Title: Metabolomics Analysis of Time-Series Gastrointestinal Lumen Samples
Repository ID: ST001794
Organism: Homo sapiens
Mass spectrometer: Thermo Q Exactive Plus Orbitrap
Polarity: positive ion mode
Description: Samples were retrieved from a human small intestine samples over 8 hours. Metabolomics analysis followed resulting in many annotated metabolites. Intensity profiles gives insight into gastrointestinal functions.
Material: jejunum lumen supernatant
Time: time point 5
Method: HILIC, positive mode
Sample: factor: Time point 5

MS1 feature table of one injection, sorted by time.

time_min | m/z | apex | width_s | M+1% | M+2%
1.15 | 356.244 | 2.5e5 | 3 | - | -
1.15 | 404.207 | 2.3e5 | 2 | - | -
1.15 | 628.501 | 2.3e5 | 2 | - | -
1.16 | 102.128 | 1.3e6 | 3 | - | -
1.16 | 183.102 | 9.8e5 | 2 | 12 | -
1.16 | 88.112 | 8.8e5 | 2 | - | -
1.16 | 123.100 | 8.4e5 | 8 | - | -
1.16 | 246.171 | 5.5e5 | 3 | - | -
1.16 | 124.087 | 4.2e5 | 24 | - | -
1.16 | 218.139 | 3.9e5 | 2 | - | -
1.16 | 191.128 | 2.7e5 | 2 | - | -
1.16 | 215.176 | 2.6e5 | 2 | - | -
1.16 | 384.275 | 2.4e5 | 3 | - | -
1.16 | 216.160 | 1.9e5 | 2 | - | -
1.17 | 263.222 | 3.7e5 | 2 | - | -
1.17 | 245.212 | 2.4e5 | 2 | - | -
1.17 | 200.165 | 2.4e6 | 3 | 12 | -
1.17 | 336.239 | 8.9e5 | 2 | 15 | -
1.17 | 372.348 | 7.4e5 | 2 | 25 | -
1.17 | 245.223 | 7.2e5 | 3 | - | -
1.17 | 123.117 | 3.4e5 | 4 | - | -
1.17 | 672.527 | 1.8e5 | 2 | - | -
1.18 | 201.160 | 8.7e5 | 2 | - | -
1.18 | 260.021 | 3.6e5 | 2 | - | -
1.18 | 458.315 | 2.7e5 | 2 | - | -
1.18 | 417.406 | 2.5e5 | 2 | - | -
1.19 | 88.112 | 8.5e5 | 7 | - | -
1.19 | 214.034 | 6.0e5 | 8 | 11 | -
1.19 | 283.097 | 5.7e5 | 2 | - | -
1.19 | 210.007 | 3.6e5 | 2 | - | -
1.19 | 110.060 | 3.1e5 | 3 | - | -
1.19 | 169.123 | 2.4e5 | 4 | - | -
1.19 | 236.944 | 2.3e5 | 2 | - | -
1.19 | 113.023 | 2.0e5 | 2 | - | -
1.19 | 207.124 | 1.8e5 | 2 | - | -
1.20 | 186.149 | 2.0e6 | 2 | 10 | -
1.20 | 231.207 | 6.5e5 | 2 | - | -
1.20 | 227.165 | 5.7e5 | 3 | 10 | -
1.20 | 214.145 | 5.3e5 | 4 | - | -
1.20 | 214.030 | 4.4e5 | 4 | - | -
1.20 | 224.150 | 2.7e5 | 3 | - | -
1.20 | 290.233 | 2.6e5 | 3 | - | -
1.20 | 209.154 | 2.2e5 | 4 | - | -
1.20 | 336.076 | 2.0e5 | 2 | - | -
1.20 | 87.044 | 1.9e5 | 2 | - | -
1.20 | 188.128 | 3.1e5 | 2 | - | -
1.21 | 152.128 | 8.6e5 | 2 | - | -
1.21 | 89.060 | 5.7e5 | 3 | - | -
1.21 | 196.119 | 5.2e5 | 2 | - | -
1.21 | 73.065 | 5.0e5 | 2 | - | -
1.21 | 179.092 | 4.9e5 | 2 | - | -
1.21 | 363.263 | 4.7e5 | 2 | 20 | -
1.21 | 85.318 | 1.9e5 | 2 | - | -
1.21 | 169.134 | 1.9e5 | 3 | - | -
1.22 | 111.092 | 4.6e5 | 4 | - | -
1.22 | 117.091 | 3.2e5 | 2 | - | -
1.22 | 502.342 | 2.2e5 | 2 | - | -
1.22 | 142.004 | 1.9e5 | 5 | - | -
1.22 | 416.268 | 1.8e5 | 2 | - | -
1.23 | 217.191 | 1.6e6 | 2 | 11 | 5
1.23 | 109.101 | 1.2e6 | 2 | 10 | -
1.23 | 60.045 | 9.0e5 | 19 | - | -
1.23 | 155.107 | 6.6e5 | 3 | 12 | -
1.23 | 240.145 | 6.2e5 | 2 | - | -
1.23 | 223.118 | 4.4e5 | 2 | - | -
1.23 | 179.128 | 3.0e5 | 2 | - | -
1.23 | 194.116 | 2.2e5 | 3 | - | -
1.23 | 196.155 | 2.1e5 | 10 | - | -
1.23 | 173.118 | 1.9e5 | 2 | - | -
1.24 | 74.097 | 2.2e6 | 7 | - | -
1.24 | 440.341 | 2.0e5 | 2 | - | -
1.25 | 94.065 | 1.3e6 | 2 | 7 | -
1.25 | 80.050 | 7.2e5 | 2 | - | -
1.25 | 214.149 | 5.3e5 | 3 | - | -
1.27 | 158.118 | 2.2e6 | 2 | 8 | -
1.27 | 95.086 | 1.0e6 | 2 | 4 | -
1.27 | 101.079 | 5.7e5 | 6 | - | -
1.27 | 203.176 | 4.3e5 | 2 | - | -
1.27 | 103.006 | 3.6e5 | 2 | - | -
1.27 | 368.117 | 3.6e5 | 2 | - | -
1.27 | 141.091 | 3.5e5 | 3 | - | -
1.27 | 237.171 | 2.6e5 | 3 | - | -
1.28 | 238.202 | 1.1e6 | 2 | 14 | -
1.28 | 210.171 | 8.6e5 | 2 | 8 | -
1.28 | 117.091 | 4.6e5 | 2 | - | -
1.28 | 343.140 | 3.3e5 | 2 | - | -
1.28 | 166.087 | 3.3e5 | 2 | - | -
1.28 | 360.166 | 3.2e5 | 2 | - | -
1.28 | 215.126 | 2.7e5 | 2 | - | -
1.28 | 455.346 | 2.1e5 | 1 | - | -
1.29 | 388.198 | 3.8e5 | 2 | - | -
1.29 | 218.118 | 3.7e5 | 3 | - | -
1.29 | 216.196 | 1.7e6 | 2 | 12 | -
1.29 | 261.254 | 3.5e5 | 2 | - | -
1.30 | 74.097 | 2.1e6 | 5 | - | -
1.30 | 165.113 | 4.1e5 | 2 | - | -
1.30 | 124.040 | 3.8e5 | 2 | - | -
1.30 | 316.285 | 2.7e5 | 3 | - | -
1.30 | 361.343 | 2.2e5 | 2 | - | -
1.31 | 434.076 | 3.2e5 | 2 | 12 | -
1.31 | 383.007 | 2.2e5 | 2 | - | -
1.31 | 286.238 | 2.2e5 | 2 | - | -
1.31 | 477.359 | 2.1e5 | 2 | - | -
1.31 | 247.134 | 2.5e5 | 2 | - | -
1.31 | 125.071 | 2.3e5 | 4 | - | -
1.31 | 226.166 | 1.9e5 | 2 | - | -
1.32 | 77.039 | 1.6e6 | 16 | 7 | -
1.32 | 214.030 | 4.7e5 | 3 | - | -
1.32 | 144.102 | 4.5e5 | 3 | - | -
1.32 | 209.139 | 4.0e5 | 2 | - | -
1.32 | 81.070 | 3.1e5 | 3 | - | -
1.33 | 102.128 | 1.3e6 | 9 | - | -
1.33 | 123.117 | 2.3e5 | 3 | - | -
1.34 | 272.223 | 1.3e6 | 2 | 20 | -
1.34 | 254.212 | 5.9e5 | 2 | - | -
1.34 | 214.146 | 5.8e5 | 8 | - | -
1.34 | 202.181 | 5.0e5 | 2 | - | -
1.34 | 317.281 | 4.4e5 | 2 | - | -
1.36 | 101.079 | 5.9e5 | 4 | - | -
1.36 | 105.037 | 2.8e5 | 2 | - | -
1.37 | 258.207 | 8.7e5 | 2 | - | -
1.37 | 240.196 | 4.1e5 | 2 | - | -
1.37 | 92.037 | 4.1e5 | 3 | - | -
1.37 | 248.023 | 3.9e5 | 2 | - | -
1.38 | 196.078 | 1.0e6 | 3 | 18 | -
1.38 | 152.589 | 4.2e5 | 2 | - | -
1.38 | 92.050 | 3.7e5 | 2 | - | -
1.38 | 195.082 | 3.7e5 | 3 | - | -
1.38 | 193.098 | 2.2e5 | 2 | - | -
1.39 | 153.068 | 2.4e6 | 3 | - | -
1.39 | 197.129 | 1.4e6 | 3 | 7 | -
1.39 | 174.053 | 8.3e5 | 2 | - | -
1.39 | 109.052 | 7.2e5 | 3 | - | -
1.39 | 151.063 | 5.4e5 | 3 | - | -
1.39 | 301.119 | 5.0e5 | 2 | - | -
1.39 | 329.131 | 4.4e5 | 3 | - | -
1.39 | 151.555 | 4.3e5 | 2 | - | -
1.39 | 489.406 | 3.2e5 | 2 | - | -
1.39 | 447.347 | 3.1e5 | 3 | - | -
1.39 | 65.039 | 3.0e5 | 2 | - | -
1.39 | 134.060 | 6.4e5 | 3 | - | -
1.39 | 188.165 | 3.0e5 | 1 | - | -
1.40 | 74.097 | 2.1e6 | 3 | - | -
1.40 | 374.127 | 5.1e5 | 1 | - | -
1.41 | 180.175 | 3.8e5 | 1 | - | -
1.41 | 208.170 | 3.7e5 | 2 | - | -
1.41 | 61.046 | 2.6e5 | 1 | - | -
1.42 | 266.173 | 2.2e6 | 2 | 14 | -
1.42 | 134.064 | 2.2e5 | 2 | - | -
1.42 | 123.100 | 7.8e5 | 7 | - | -
1.42 | 508.059 | 4.0e5 | 3 | 14 | -
1.42 | 428.102 | 3.8e5 | 3 | 12 | -
1.42 | 525.085 | 2.9e5 | 2 | - | -
1.43 | 370.096 | 4.5e5 | 3 | 21 | -
1.44 | 322.168 | 2.1e5 | 1 | - | -
1.44 | 60.045 | 6.8e5 | 2 | - | -
1.44 | 74.060 | 1.9e5 | 3 | - | -
1.44 | 116.017 | 2.0e5 | 2 | - | -
1.45 | 438.359 | 2.5e5 | 2 | 17 | -
1.46 | 434.076 | 6.4e5 | 2 | - | -
1.46 | 252.158 | 5.5e5 | 2 | - | -
1.47 | 401.160 | 3.0e5 | 2 | - | -
1.47 | 174.149 | 2.4e5 | 2 | - | -
1.47 | 109.052 | 2.3e5 | 4 | - | -
1.47 | 110.060 | 1.4e6 | 2 | 7 | -
1.47 | 166.098 | 1.9e5 | 6 | - | -
1.47 | 115.039 | 1.9e5 | 2 | - | -
1.49 | 412.107 | 2.1e5 | 2 | - | -
1.50 | 277.086 | 2.0e6 | 2 | 11 | -
1.50 | 77.039 | 1.7e6 | 10 | - | -
1.50 | 322.144 | 1.3e6 | 2 | 16 | -
1.50 | 254.010 | 1.1e6 | 2 | 11 | -
1.50 | 266.081 | 7.6e5 | 2 | - | -
1.50 | 173.081 | 7.3e5 | 2 | - | -
1.50 | 214.034 | 6.7e5 | 7 | 11 | -
1.50 | 95.049 | 3.9e5 | 9 | 11 | -
1.50 | 169.098 | 3.4e5 | 2 | - | -
1.50 | 257.100 | 2.9e5 | 2 | - | -
1.50 | 398.182 | 2.7e5 | 2 | - | -
1.50 | 151.063 | 2.6e5 | 2 | - | -
1.50 | 124.076 | 2.4e5 | 5 | - | -
1.50 | 142.004 | 2.3e5 | 7 | - | -
1.50 | 363.144 | 2.0e5 | 1 | - | -
1.51 | 170.154 | 3.9e5 | 2 | - | -
1.51 | 195.113 | 2.5e5 | 2 | - | -
1.51 | 89.060 | 2.1e5 | 7 | - | -
1.52 | 247.202 | 2.1e6 | 1 | - | -
1.52 | 74.097 | 2.0e6 | 2 | - | -
1.52 | 193.087 | 3.5e5 | 2 | - | -
1.52 | 156.139 | 3.3e5 | 1 | - | -
1.52 | 84.081 | 2.1e5 | 52 | - | -
1.52 | 209.081 | 2.1e5 | 2 | - | -
1.53 | 160.134 | 9.8e5 | 2 | - | -
1.53 | 96.045 | 8.2e5 | 1 | - | -
1.54 | 210.111 | 2.3e6 | 2 | - | -
1.54 | 142.123 | 2.2e6 | 2 | - | -
1.54 | 102.128 | 1.5e6 | 5 | - | -
1.54 | 144.102 | 1.5e6 | 2 | - | -
1.54 | 124.112 | 1.1e6 | 2 | - | -
1.54 | 153.091 | 6.9e5 | 2 | - | -
